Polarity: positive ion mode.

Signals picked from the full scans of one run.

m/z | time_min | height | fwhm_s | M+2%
189.125 | 4.01 | 4.6e1 | 2 | -
355.111 | 4.02 | 4.5e1 | 5 | -
373.117 | 4.02 | 3.5e1 | 3 | -
787.188 | 4.05 | 3.7e1 | 3 | -
186.956 | 4.08 | 7.9e1 | 19 | -
445.109 | 4.09 | 5.4e1 | 3 | -
154.986 | 4.11 | 5.2e1 | 12 | -
416.177 | 4.13 | 3.7e1 | 3 | -
128.951 | 4.14 | 7.3e1 | 37 | -
111.982 | 4.14 | 3.8e1 | 10 | -
1181.250 | 4.14 | 4.9e1 | 4 | -
354.107 | 4.15 | 1.2e2 | 2 | -
207.062 | 4.15 | 1.0e2 | 4 | -
698.597 | 4.15 | 8.1e1 | 3 | -
1375.276 | 4.15 | 5.0e1 | 5 | -
339.101 | 4.15 | 3.8e1 | 4 | -
186.953 | 4.17 | 7.3e1 | 6 | -
193.046 | 4.17 | 6.9e1 | 3 | -
102.012 | 4.18 | 5.1e1 | 22 | -
303.127 | 4.20 | 7.2e1 | 3 | -
130.008 | 4.20 | 6.3e1 | 61 | -
476.292 | 4.22 | 4.8e1 | 3 | -
154.986 | 4.24 | 3.7e1 | 5 | -
433.097 | 4.25 | 1.2e2 | 3 | -
162.054 | 4.25 | 9.9e1 | 4 | -
127.038 | 4.26 | 9.3e1 | 3 | -
417.057 | 4.26 | 8.5e1 | 4 | -
698.144 | 4.26 | 5.6e1 | 3 | -
345.104 | 4.26 | 5.1e1 | 3 | -
361.082 | 4.26 | 4.3e1 | 4 | -
231.044 | 4.27 | 9.6e1 | 3 | -
376.034 | 4.27 | 6.2e1 | 3 | -
449.091 | 4.29 | 5.6e1 | 2 | -
1361.307 | 4.29 | 4.5e1 | 2 | -
741.195 | 4.35 | 6.1e1 | 5 | -
102.014 | 4.38 | 4.9e1 | 23 | -
182.969 | 4.38 | 4.1e1 | 8 | -
443.278 | 4.40 | 1.1e2 | 2 | -
186.953 | 4.40 | 7.4e1 | 3 | -
128.953 | 4.40 | 6.6e1 | 6 | -
512.180 | 4.41 | 4.4e1 | 7 | -
421.003 | 4.44 | 1.2e2 | 4 | -
423.043 | 4.44 | 9.6e1 | 3 | -
877.159 | 4.44 | 6.9e1 | 4 | -
177.049 | 4.44 | 6.5e1 | 3 | -
422.008 | 4.44 | 6.3e1 | 4 | -
534.977 | 4.44 | 6.0e1 | 3 | 42
207.058 | 4.44 | 3.5e1 | 3 | -
799.307 | 4.45 | 1.4e2 | 3 | -
205.041 | 4.45 | 9.1e1 | 3 | -
479.061 | 4.45 | 6.4e1 | 4 | -
208.078 | 4.45 | 4.9e1 | 3 | -
453.026 | 4.45 | 4.4e1 | 3 | -
532.976 | 4.45 | 4.3e1 | 3 | -
412.205 | 4.48 | 5.8e1 | 3 | -
165.129 | 4.54 | 4.8e1 | 3 | -
154.989 | 4.54 | 3.7e1 | 4 | -
225.145 | 4.55 | 1.1e2 | 3 | -
440.097 | 4.55 | 1.0e2 | 4 | -
189.128 | 4.56 | 4.1e1 | 4 | -
569.064 | 4.58 | 3.6e1 | 4 | -
632.058 | 4.59 | 7.1e1 | 4 | -
528.042 | 4.61 | 5.8e1 | 5 | -
674.092 | 4.61 | 5.0e1 | 4 | -
206.078 | 4.63 | 9.7e1 | 3 | -
252.081 | 4.63 | 6.5e1 | 3 | -
369.113 | 4.63 | 5.2e1 | 4 | -
503.176 | 4.64 | 8.5e1 | 4 | -
102.011 | 4.65 | 5.0e1 | 8 | -
128.951 | 4.66 | 7.4e1 | 26 | -
219.099 | 4.68 | 7.6e1 | 3 | -
783.278 | 4.69 | 4.3e1 | 4 | -
460.108 | 4.70 | 1.2e2 | 4 | -
374.128 | 4.71 | 5.7e1 | 5 | -
516.136 | 4.72 | 3.5e1 | 3 | -
158.001 | 4.74 | 1.1e2 | 90 | -
102.014 | 4.74 | 4.7e1 | 10 | -
110.019 | 4.74 | 3.7e1 | 6 | -
111.981 | 4.75 | 3.5e1 | 9 | -
441.121 | 4.78 | 9.7e1 | 3 | -
186.954 | 4.78 | 8.2e1 | 15 | -
355.107 | 4.79 | 8.2e1 | 4 | -
457.096 | 4.79 | 4.6e1 | 3 | -
436.167 | 4.79 | 6.6e1 | 4 | -
188.110 | 4.79 | 5.6e1 | 3 | -
229.974 | 4.85 | 8.5e1 | 3 | -
411.995 | 4.85 | 7.9e1 | 5 | -
435.015 | 4.85 | 6.2e1 | 3 | -
706.095 | 4.86 | 1.0e2 | 4 | 31
1070.117 | 4.86 | 6.5e1 | 4 | -
664.092 | 4.86 | 4.9e1 | 4 | -
426.144 | 4.86 | 4.8e1 | 4 | -
700.128 | 4.87 | 1.4e2 | 3 | -
207.287 | 4.87 | 1.2e2 | 3 | -
512.186 | 4.87 | 1.2e2 | 4 | -
1019.181 | 4.87 | 1.0e2 | 3 | -
413.002 | 4.87 | 8.7e1 | 4 | -
1399.166 | 4.87 | 7.3e1 | 4 | -
1419.186 | 4.87 | 7.1e1 | 3 | -
369.084 | 4.87 | 6.9e1 | 3 | -
327.061 | 4.87 | 6.6e1 | 10 | -
1021.193 | 4.87 | 5.9e1 | 3 | -
601.040 | 4.87 | 5.8e1 | 4 | -
776.065 | 4.87 | 5.1e1 | 4 | -
1083.124 | 4.87 | 4.1e1 | 2 | -
437.024 | 4.87 | 4.1e1 | 6 | -
383.096 | 4.88 | 1.4e2 | 3 | -
1059.102 | 4.88 | 1.3e2 | 4 | -
1073.110 | 4.88 | 1.3e2 | 4 | -
1038.218 | 4.88 | 9.6e1 | 3 | -
1413.163 | 4.88 | 8.9e1 | 2 | -
665.107 | 4.88 | 8.9e1 | 4 | -
531.096 | 4.88 | 8.4e1 | 4 | -
739.057 | 4.88 | 8.2e1 | 3 | -
326.058 | 4.88 | 7.2e1 | 5 | -
331.110 | 4.88 | 7.1e1 | 6 | -
663.092 | 4.88 | 6.7e1 | 5 | -
695.110 | 4.88 | 6.6e1 | 4 | -
1387.227 | 4.88 | 6.4e1 | 4 | -
327.064 | 4.88 | 6.3e1 | 6 | -
547.115 | 4.88 | 5.9e1 | 4 | -
1043.151 | 4.88 | 5.8e1 | 3 | -
372.112 | 4.88 | 5.1e1 | 3 | -
499.057 | 4.88 | 4.9e1 | 3 | -
1228.104 | 4.88 | 4.9e1 | 3 | -
1044.134 | 4.88 | 4.8e1 | 5 | -
367.005 | 4.88 | 3.9e1 | 5 | -
559.069 | 4.88 | 3.9e1 | 3 | -
1143.162 | 4.88 | 3.9e1 | 2 | -
350.000 | 4.89 | 1.3e2 | 3 | -
619.050 | 4.89 | 8.2e1 | 4 | -
696.139 | 4.89 | 5.7e1 | 3 | -
589.094 | 4.89 | 4.7e1 | 5 | -
147.044 | 4.90 | 5.1e1 | 7 | -
1123.199 | 4.90 | 4.0e1 | 3 | -
257.096 | 4.90 | 9.7e1 | 4 | -
464.198 | 4.90 | 9.1e1 | 4 | -
229.973 | 4.90 | 7.6e1 | 6 | -
812.116 | 4.90 | 4.8e1 | 3 | -
179.068 | 4.91 | 7.7e1 | 3 | -
469.169 | 4.91 | 7.6e1 | 4 | -
457.098 | 4.92 | 1.3e2 | 4 | -
469.159 | 4.92 | 7.7e1 | 4 | -
472.049 | 4.92 | 6.6e1 | 3 | -
182.972 | 4.93 | 4.3e1 | 8 | -
365.161 | 4.94 | 9.6e1 | 3 | -
732.056 | 4.95 | 5.3e1 | 3 | -
251.180 | 4.95 | 5.1e1 | 7 | -
339.063 | 4.96 | 1.4e2 | 10 | -
207.414 | 4.96 | 1.1e2 | 3 | -
733.051 | 4.96 | 9.9e1 | 4 | -
739.047 | 4.96 | 8.9e1 | 4 | -
529.011 | 4.96 | 8.4e1 | 4 | -
513.070 | 4.96 | 7.5e1 | 3 | -
730.075 | 4.96 | 6.9e1 | 3 | -
355.052 | 4.96 | 5.9e1 | 3 | -
1128.033 | 4.96 | 4.8e1 | 4 | -
305.023 | 4.96 | 4.6e1 | 4 | -
360.108 | 4.96 | 4.0e1 | 3 | -
393.989 | 4.96 | 9.7e1 | 5 | -
386.137 | 4.96 | 4.7e1 | 4 | -
700.153 | 4.96 | 4.2e1 | 2 | -
1059.092 | 4.96 | 3.9e1 | 4 | -
130.009 | 5.01 | 5.2e1 | 4 | -
1181.243 | 5.02 | 7.7e1 | 4 | -
182.971 | 5.03 | 4.3e1 | 4 | -
182.188 | 5.07 | 1.1e2 | 5 | -
401.148 | 5.07 | 5.9e1 | 4 | -
186.955 | 5.08 | 7.6e1 | 11 | -
573.251 | 5.09 | 6.9e1 | 5 | -
335.051 | 5.10 | 6.1e1 | 5 | -
207.134 | 5.11 | 5.0e1 | 3 | -
317.048 | 5.12 | 4.1e1 | 6 | -
182.079 | 5.13 | 4.0e1 | 2 | -
154.990 | 5.16 | 3.8e1 | 5 | -
388.150 | 5.17 | 3.6e1 | 4 | -
437.050 | 5.18 | 1.4e2 | 3 | -
518.011 | 5.18 | 1.0e2 | 5 | -
186.955 | 5.18 | 8.2e1 | 7 | -
420.048 | 5.18 | 3.8e1 | 4 | -
400.133 | 5.19 | 6.9e1 | 4 | -
204.087 | 5.19 | 5.3e1 | 4 | -
520.010 | 5.19 | 5.3e1 | 5 | -
188.109 | 5.20 | 9.1e1 | 5 | -
124.112 | 5.20 | 6.8e1 | 5 | -
400.138 | 5.20 | 5.9e1 | 5 | -
408.101 | 5.20 | 5.1e1 | 5 | -
472.152 | 5.25 | 3.7e1 | 4 | -
186.958 | 5.27 | 7.8e1 | 2 | -
904.271 | 5.27 | 4.7e1 | 6 | -
335.050 | 5.29 | 4.8e1 | 7 | -
747.291 | 5.30 | 4.8e1 | 5 | -
111.981 | 5.30 | 3.5e1 | 13 | -
840.290 | 5.33 | 4.2e1 | 4 | -
684.231 | 5.37 | 4.3e1 | 4 | -
401.147 | 5.38 | 5.4e1 | 5 | -
720.104 | 5.38 | 3.9e1 | 4 | -
182.974 | 5.38 | 3.8e1 | 3 | -
130.009 | 5.39 | 5.0e1 | 4 | -
502.158 | 5.40 | 6.0e1 | 5 | -
401.142 | 5.40 | 5.6e1 | 4 | -
557.144 | 5.40 | 4.4e1 | 5 | -
441.032 | 5.40 | 4.1e1 | 5 | -
207.062 | 5.41 | 1.2e2 | 5 | -
624.205 | 5.41 | 9.1e1 | 6 | -
692.072 | 5.41 | 7.3e1 | 6 | -
154.987 | 5.41 | 5.5e1 | 16 | -
693.087 | 5.41 | 5.0e1 | 3 | -
663.129 | 5.41 | 3.9e1 | 5 | -
541.173 | 5.41 | 3.6e1 | 5 | -
559.137 | 5.42 | 7.4e1 | 3 | -
687.097 | 5.42 | 3.5e1 | 4 | -
1207.295 | 5.43 | 5.5e1 | 5 | -
579.152 | 5.43 | 3.8e1 | 5 | -
559.146 | 5.44 | 7.1e1 | 5 | -
610.189 | 5.51 | 1.2e2 | 6 | -
611.201 | 5.52 | 4.1e1 | 7 | -
111.980 | 5.58 | 3.8e1 | 4 | -
154.990 | 5.59 | 5.1e1 | 14 | -
102.013 | 5.62 | 5.2e1 | 27 | -
934.286 | 5.64 | 6.4e1 | 7 | -
748.226 | 5.65 | 7.6e1 | 7 | -
576.165 | 5.68 | 9.0e1 | 7 | -
111.982 | 5.70 | 4.0e1 | 17 | -
202.124 | 5.71 | 1.2e2 | 5 | -
665.256 | 5.71 | 9.5e1 | 7 | -
154.986 | 5.72 | 5.6e1 | 15 | -
647.093 | 5.72 | 3.8e1 | 5 | -
646.077 | 5.72 | 3.6e1 | 6 | -
617.123 | 5.73 | 3.8e1 | 4 | -
592.157 | 5.73 | 8.4e1 | 7 | -
603.255 | 5.74 | 1.1e2 | 7 | 10
207.063 | 5.74 | 7.0e1 | 7 | -
309.221 | 5.78 | 5.4e1 | 9 | -
154.990 | 5.88 | 4.0e1 | 4 | -
218.101 | 5.89 | 9.3e1 | 7 | -
536.020 | 5.89 | 4.9e1 | 7 | -
202.124 | 5.89 | 1.2e2 | 7 | -
138.127 | 5.89 | 1.1e2 | 6 | -
252.105 | 5.89 | 1.1e2 | 4 | -
452.075 | 5.89 | 7.4e1 | 4 | -
434.059 | 5.89 | 6.1e1 | 5 | -
875.242 | 5.89 | 4.5e1 | 6 | -
434.065 | 5.90 | 6.2e1 | 7 | -
414.149 | 5.92 | 9.7e1 | 8 | -
635.245 | 5.95 | 4.7e1 | 6 | -
111.980 | 5.96 | 4.3e1 | 7 | -
325.100 | 5.98 | 7.4e1 | 5 | -
154.987 | 5.98 | 5.2e1 | 7 | -
159.965 | 5.99 | 3.6e1 | 38 | -
355.106 | 5.99 | 3.5e1 | 4 | -
143.040 | 6.01 | 3.8e1 | 11 | -
543.185 | 6.16 | 6.0e1 | 6 | -
182.970 | 6.18 | 4.7e1 | 6 | -
143.038 | 6.21 | 3.5e1 | 25 | -
111.983 | 6.22 | 3.9e1 | 16 | -
154.989 | 6.23 | 5.6e1 | 8 | -
102.013 | 6.27 | 5.1e1 | 63 | -
597.106 | 6.32 | 4.2e1 | 7 | -
525.178 | 6.33 | 1.1e2 | 9 | -
186.957 | 6.33 | 1.0e2 | 6 | -
596.101 | 6.33 | 5.5e1 | 9 | -
191.138 | 6.33 | 5.3e1 | 5 | -
111.983 | 6.44 | 4.9e1 | 14 | -
130.007 | 6.46 | 7.8e1 | 122 | -
182.972 | 6.46 | 4.9e1 | 7 | -
169.978 | 6.57 | 3.7e1 | 9 | -
182.969 | 6.59 | 4.5e1 | 5 | -
154.989 | 6.64 | 6.1e1 | 19 | -
182.976 | 6.65 | 5.0e1 | 5 | -
111.982 | 6.65 | 3.7e1 | 4 | -
182.974 | 6.70 | 4.4e1 | 5 | -
111.981 | 6.70 | 4.2e1 | 9 | -
158.001 | 6.71 | 1.3e2 | 341 | -
130.966 | 6.71 | 1.3e2 | 316 | -
128.951 | 6.93 | 1.0e2 | 235 | -
141.958 | 6.93 | 1.0e2 | 80 | -
102.012 | 7.02 | 5.3e1 | 70 | -
154.989 | 7.04 | 5.6e1 | 4 | -
159.964 | 7.05 | 3.7e1 | 33 | -
159.967 | 7.06 | 3.9e1 | 6 | -
169.977 | 7.06 | 3.7e1 | 29 | -
154.987 | 7.20 | 6.3e1 | 21 | -
111.983 | 7.20 | 4.6e1 | 21 | -
141.959 | 7.21 | 1.0e2 | 26 | -
186.955 | 7.24 | 1.2e2 | 120 | -
111.984 | 7.33 | 5.1e1 | 11 | -
171.988 | 7.50 | 3.6e1 | 5 | -
156.971 | 7.63 | 3.8e1 | 5 | -
182.970 | 7.69 | 5.1e1 | 5 | -
141.958 | 7.70 | 9.2e1 | 42 | -
171.991 | 7.75 | 3.5e1 | 24 | -
111.983 | 7.77 | 4.8e1 | 47 | -
130.007 | 7.79 | 8.0e1 | 143 | -
182.976 | 7.81 | 5.3e1 | 12 | -
139.987 | 7.84 | 3.8e1 | 28 | -
518.096 | 7.95 | 3.6e1 | 5 | -
317.043 | 7.96 | 4.2e1 | 10 | -
518.089 | 7.96 | 3.6e1 | 11 | -
186.955 | 7.97 | 1.2e2 | 54 | -
482.206 | 8.00 | 6.3e1 | 9 | -
102.016 | 8.06 | 5.3e1 | 8 | -
154.987 | 8.15 | 5.3e1 | 9 | -
102.012 | 8.19 | 4.7e1 | 15 | -
228.194 | 8.20 | 5.8e1 | 15 | -
182.975 | 8.20 | 4.0e1 | 5 | -
111.984 | 8.25 | 3.6e1 | 6 | -
154.984 | 8.25 | 6.3e1 | 4 | -
111.986 | 8.32 | 3.6e1 | 4 | -
182.976 | 8.35 | 4.4e1 | 5 | -
186.955 | 8.35 | 1.2e2 | 92 | -
228.193 | 8.41 | 4.6e1 | 7 | -
154.988 | 8.41 | 5.8e1 | 16 | -
159.965 | 8.41 | 4.1e1 | 94 | -
111.980 | 8.43 | 4.4e1 | 3 | -
141.959 | 8.46 | 9.2e1 | 125 | -
102.013 | 8.52 | 5.0e1 | 16 | -
111.982 | 8.52 | 4.6e1 | 15 | -
102.016 | 8.66 | 4.5e1 | 5 | -
182.974 | 8.75 | 5.0e1 | 5 | -
154.989 | 8.78 | 5.4e1 | 18 | -
111.983 | 8.86 | 5.3e1 | 25 | -
128.949 | 8.89 | 8.5e1 | 6 | -
795.318 | 8.92 | 3.9e1 | 3 | -
455.207 | 8.92 | 3.8e1 | 4 | -
486.081 | 8.93 | 1.3e2 | 10 | -
409.150 | 8.93 | 1.1e2 | 12 | -
425.124 | 8.93 | 1.0e2 | 12 | 12
281.095 | 8.93 | 8.6e1 | 10 | -
369.161 | 8.93 | 8.3e1 | 10 | -
487.084 | 8.93 | 8.0e1 | 5 | -
826.223 | 8.93 | 5.1e1 | 5 | -
366.032 | 8.93 | 4.8e1 | 8 | -
102.012 | 8.93 | 3.7e1 | 6 | -
489.220 | 8.94 | 7.2e1 | 5 | -
489.084 | 8.94 | 3.7e1 | 4 | -
488.249 | 8.95 | 6.2e1 | 12 | -
147.064 | 8.95 | 4.3e1 | 9 | -
139.988 | 8.97 | 3.5e1 | 9 | -
487.090 | 8.98 | 6.0e1 | 5 | -
389.180 | 9.01 | 8.5e1 | 5 | -
156.971 | 9.01 | 3.7e1 | 7 | -
475.241 | 9.02 | 4.4e1 | 11 | -
102.013 | 9.02 | 3.8e1 | 3 | -
433.230 | 9.03 | 4.0e1 | 4 | -
169.978 | 9.03 | 3.9e1 | 19 | -
425.120 | 9.07 | 7.8e1 | 19 | -
102.014 | 9.07 | 4.1e1 | 3 | -
159.964 | 9.07 | 3.5e1 | 21 | -
281.100 | 9.12 | 5.7e1 | 4 | -
130.006 | 9.15 | 6.3e1 | 3 | -
102.011 | 9.17 | 4.6e1 | 7 | -
409.147 | 9.20 | 6.9e1 | 6 | -
169.974 | 9.21 | 3.5e1 | 7 | -
389.172 | 9.23 | 5.8e1 | 13 | -
288.282 | 9.23 | 5.6e1 | 5 | -
486.081 | 9.23 | 5.0e1 | 12 | -
102.018 | 9.23 | 4.6e1 | 4 | -
281.095 | 9.25 | 4.4e1 | 9 | -
242.281 | 9.29 | 4.5e1 | 16 | -
790.338 | 9.30 | 4.1e1 | 5 | -
405.202 | 9.31 | 3.5e1 | 4 | -
154.986 | 9.33 | 4.8e1 | 7 | -
432.225 | 9.37 | 9.8e1 | 11 | -
425.126 | 9.37 | 4.1e1 | 7 | -
790.350 | 9.37 | 3.7e1 | 5 | -
409.146 | 9.38 | 5.3e1 | 7 | -
419.215 | 9.40 | 7.6e1 | 11 | -
184.980 | 9.42 | 4.0e1 | 8 | -
154.984 | 9.45 | 6.2e1 | 5 | -
154.989 | 9.46 | 5.3e1 | 18 | -
111.983 | 9.46 | 4.2e1 | 20 | -
139.987 | 9.50 | 3.9e1 | 40 | -
128.951 | 9.51 | 9.3e1 | 87 | -
154.987 | 9.64 | 5.9e1 | 11 | -
102.014 | 9.71 | 4.2e1 | 9 | -
130.008 | 9.73 | 7.9e1 | 148 | -
111.982 | 9.75 | 3.8e1 | 15 | -
169.976 | 9.75 | 3.6e1 | 33 | -
102.012 | 9.76 | 3.8e1 | 10 | -
184.980 | 9.83 | 4.1e1 | 9 | -
186.955 | 9.90 | 1.1e2 | 10 | -
135.117 | 9.94 | 4.4e1 | 6 | -
191.175 | 9.94 | 4.1e1 | 6 | -
184.984 | 9.96 | 3.7e1 | 4 | -
184.980 | 10.00 | 4.0e1 | 3 | -
346.286 | 10.04 | 1.2e2 | 20 | -
346.290 | 10.05 | 1.2e2 | 12 | -
135.116 | 10.05 | 6.2e1 | 17 | -
111.982 | 10.05 | 3.7e1 | 13 | -
191.177 | 10.05 | 6.2e1 | 20 | -
337.226 | 10.05 | 6.0e1 | 14 | -
102.013 | 10.07 | 3.5e1 | 7 | -
111.984 | 10.11 | 3.9e1 | 5 | -
184.984 | 10.14 | 3.5e1 | 8 | -
186.956 | 10.15 | 1.1e2 | 17 | -
139.988 | 10.18 | 4.3e1 | 18 | -
169.976 | 10.22 | 3.5e1 | 5 | -
346.286 | 10.27 | 8.1e1 | 18 | -
154.990 | 10.28 | 4.8e1 | 14 | -
